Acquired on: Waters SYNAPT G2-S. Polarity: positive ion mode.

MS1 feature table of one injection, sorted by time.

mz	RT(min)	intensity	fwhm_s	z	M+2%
332.094	0.70	1.6e3	24	-	-
148.062	0.84	2.0e3	20	-	-
186.077	0.84	1.9e3	17	-	-
154.061	0.84	1.8e3	20	-	-
200.092	0.84	1.7e3	17	-	-
158.130	0.84	1.7e3	24	-	-
245.077	0.84	1.6e3	13	-	-
197.054	0.84	1.5e3	17	-	-
147.076	0.84	1.3e3	17	-	-
132.987	0.98	2.1e3	20	-	-
353.084	0.98	1.4e3	20	-	-
328.959	0.98	1.2e3	16	-	-
173.962	0.98	1.2e3	20	-	-
349.139	0.98	1.0e3	20	-	-
261.987	0.98	7.7e2	25	-	-
331.128	0.98	7.7e2	25	-	-
242.982	0.98	7.0e2	16	-	-
230.982	1.04	1.3e3	16	-	-
163.087	1.04	1.1e3	25	-	-
186.992	1.04	9.0e2	28	-	-
385.117	1.04	8.6e2	25	-	-
145.966	1.04	6.5e2	20	-	-
111.008	1.04	6.2e2	20	-	-
124.991	1.04	5.7e2	20	-	-
131.951	1.04	5.7e2	20	-	-
230.102	1.10	1.9e3	20	-	-
197.005	1.10	1.5e3	15	-	-
168.981	1.10	9.9e2	12	-	-
236.017	1.10	8.9e2	28	-	-
341.027	1.10	7.4e2	25	-	-
168.029	1.10	7.3e2	20	-	-
194.959	1.10	6.9e2	15	-	-
230.138	1.10	5.2e2	15	-	-
310.100	1.18	1.2e3	13	-	-
227.138	1.18	1.2e3	16	-	-
126.972	1.18	4.7e2	40	-	-
169.097	1.23	1.9e3	13	-	-
191.036	1.23	1.7e3	32	-	-
173.165	1.23	1.6e3	21	-	-
253.116	1.23	1.5e3	23	-	-
413.266	1.23	8.3e2	44	-	-
267.078	1.23	7.1e2	28	-	-
228.084	1.23	5.8e2	23	-	-
281.074	1.23	5.7e2	21	-	-
193.930	1.23	5.2e2	44	-	-
195.087	1.23	3.8e2	20	-	-
283.127	1.23	3.8e2	23	-	-
159.149	1.31	1.6e3	23	-	-
167.081	1.31	1.4e3	20	-	-
185.092	1.31	1.2e3	25	-	-
222.036	1.31	6.6e2	16	-	-
159.028	1.31	4.3e2	40	-	-
158.961	1.31	3.0e2	23	-	-
185.042	1.37	1.5e3	20	-	-
332.097	1.37	5.2e2	23	-	-
243.055	1.37	5.0e2	16	-	-
215.972	1.37	4.2e2	23	-	-
130.967	1.37	3.4e2	20	-	-
153.912	1.37	3.2e2	35	-	-
125.987	1.37	2.4e2	15	-	-
143.082	1.45	2.1e3	15	-	-
261.098	1.45	2.1e3	23	-	-
143.002	1.45	7.8e2	20	-	-
287.101	1.45	7.0e2	48	-	-
190.933	1.45	6.0e2	36	-	-
115.966	1.45	4.0e2	40	-	-
242.012	1.51	1.9e3	25	-	-
166.123	1.51	1.9e3	20	-	-
140.082	1.51	1.6e3	12	-	-
250.959	1.51	1.5e3	15	-	-
137.988	1.51	9.6e2	56	-	-
300.052	1.51	6.6e2	16	-	-
365.045	1.51	5.8e2	16	-	-
151.923	1.51	5.6e2	31	-	-
136.049	1.51	5.2e2	20	-	-
251.137	1.56	2.0e3	12	-	-
195.912	1.56	1.7e3	41	-	-
112.076	1.56	1.4e3	15	-	-
322.039	1.56	1.1e3	15	-	-
261.083	1.56	8.5e2	16	-	-
141.959	1.56	7.1e2	40	-	-
281.018	1.56	6.7e2	16	-	-
350.086	1.56	5.5e2	23	-	-
152.009	1.64	1.9e3	16	-	-
159.066	1.64	1.5e3	20	-	-
237.978	1.64	1.5e3	12	-	-
215.102	1.64	1.1e3	20	-	-
229.067	1.64	9.7e2	28	-	-
123.056	1.64	5.8e2	23	-	-
244.060	1.70	1.7e3	25	-	-
148.039	1.78	1.8e3	36	-	-
241.068	1.92	2.2e3	20	-	-
182.118	1.92	2.2e3	20	-	-
356.097	1.92	2.1e3	12	-	-
226.070	1.92	2.0e3	24	-	-
352.064	1.92	1.7e3	20	-	-
382.113	1.92	1.7e3	29	-	-
299.109	1.92	1.6e3	24	-	-
162.092	1.92	1.4e3	29	-	-
135.043	1.92	1.2e3	49	-	-
415.121	1.92	1.2e3	20	-	-
373.110	1.98	1.7e3	20	-	-
264.123	1.98	1.6e3	34	-	-
285.093	1.98	1.4e3	24	-	-
422.144	1.98	1.2e3	29	-	-
408.128	1.98	1.2e3	44	-	-
252.123	2.04	2.1e3	25	-	-
345.113	2.04	1.7e3	32	-	-
292.118	2.04	1.4e3	20	-	-
366.118	2.04	1.1e3	37	-	-
309.057	2.12	2.2e3	29	-	-
258.112	2.12	2.2e3	45	-	-
234.113	2.12	2.0e3	32	-	-
223.108	2.12	1.9e3	24	-	-
183.064	2.12	1.9e3	41	-	-
439.120	2.12	1.9e3	41	-	-
246.113	2.12	1.7e3	20	-	-
288.123	2.12	1.7e3	57	-	-
396.128	2.12	1.6e3	20	-	-
133.065	2.12	1.5e3	61	-	-
267.084	2.12	1.1e3	54	-	-
262.107	2.18	2.1e3	69	-	-
119.050	2.18	2.0e3	32	-	-
437.105	2.18	1.8e3	41	-	-
161.060	2.18	1.8e3	46	-	-
280.118	2.18	1.6e3	62	-	-
369.116	2.18	1.6e3	54	-	-
301.120	2.18	1.5e3	58	-	-
465.136	2.18	1.3e3	37	-	-
407.094	2.26	2.2e3	24	-	-
211.095	2.26	2.1e3	57	-	-
233.079	2.26	1.8e3	41	-	-
469.202	2.26	1.5e3	42	-	-
275.091	2.26	1.5e3	32	-	-
443.152	2.26	1.4e3	29	-	-
131.086	2.32	2.0e3	81	-	-
139.076	2.32	1.6e3	41	-	-
177.091	2.32	1.2e3	69	-	-
251.090	2.46	2.2e3	45	-	-
247.097	2.46	1.8e3	42	-	-
253.105	2.46	1.7e3	41	-	-
290.141	2.46	1.5e3	62	-	-
385.110	2.46	1.5e3	41	-	-
419.094	2.46	1.4e3	45	-	-
153.092	2.46	1.3e3	41	-	-
424.162	2.46	1.3e3	29	-	-
318.135	2.46	1.1e3	33	-	-
328.118	2.52	2.2e3	12	-	-
427.194	2.52	2.1e3	44	-	-
209.154	2.52	2.1e3	33	-	-
308.150	2.52	2.1e3	29	-	-
204.065	2.52	1.8e3	25	-	-
203.070	2.52	1.6e3	52	-	-
245.080	2.52	1.2e3	32	-	-
179.107	2.52	8.8e2	65	-	-
479.152	2.60	2.0e3	17	-	-
463.121	2.60	1.7e3	37	-	-
277.105	2.60	1.6e3	52	-	-
263.126	2.60	1.2e3	74	-	-
203.107	2.60	1.1e3	54	-	-
293.133	2.60	7.9e2	45	-	-
413.144	2.66	2.1e3	37	-	-
135.117	2.66	1.9e3	32	-	-
261.075	2.66	1.5e3	17	-	-
433.109	2.66	1.1e3	49	-	-
429.171	2.66	1.1e3	17	-	-
217.085	2.66	1.1e3	45	-	-
229.085	2.66	9.2e2	69	-	-
148.040	2.66	7.3e2	33	-	-
119.086	2.74	1.9e3	74	-	-
399.163	2.74	1.9e3	13	-	-
137.096	2.74	1.7e3	70	-	-
237.111	2.74	1.2e3	32	-	-
277.068	2.74	1.1e3	37	-	-
223.133	2.74	1.1e3	20	-	-
257.081	2.74	1.1e3	32	-	-
219.138	2.74	8.6e2	25	-	-
335.145	2.74	6.8e2	69	-	-
173.097	2.80	1.9e3	20	-	-
193.122	2.80	1.6e3	25	-	-
161.097	2.80	1.4e3	70	-	-
163.112	2.80	1.3e3	32	-	-
240.123	2.80	9.3e2	49	-	-
121.065	2.88	2.0e3	20	-	-
175.076	2.88	1.8e3	37	-	-
305.100	2.88	1.5e3	32	-	-
145.065	2.88	1.4e3	24	-	-
128.063	2.88	1.1e3	49	-	-
187.126	2.88	5.9e2	93	-	-
421.147	2.93	2.0e3	42	-	-
161.133	2.93	1.2e3	60	-	-
143.086	2.93	1.0e3	37	-	-
157.101	2.93	1.0e3	28	-	-
274.106	2.99	1.8e3	32	-	-
309.168	2.99	9.1e2	85	-	-
252.128	2.99	5.9e2	40	-	-
275.107	2.99	5.8e2	25	-	-
251.126	3.07	2.0e3	82	-	-
311.183	3.07	1.8e3	17	-	-
151.112	3.07	1.1e3	52	-	-
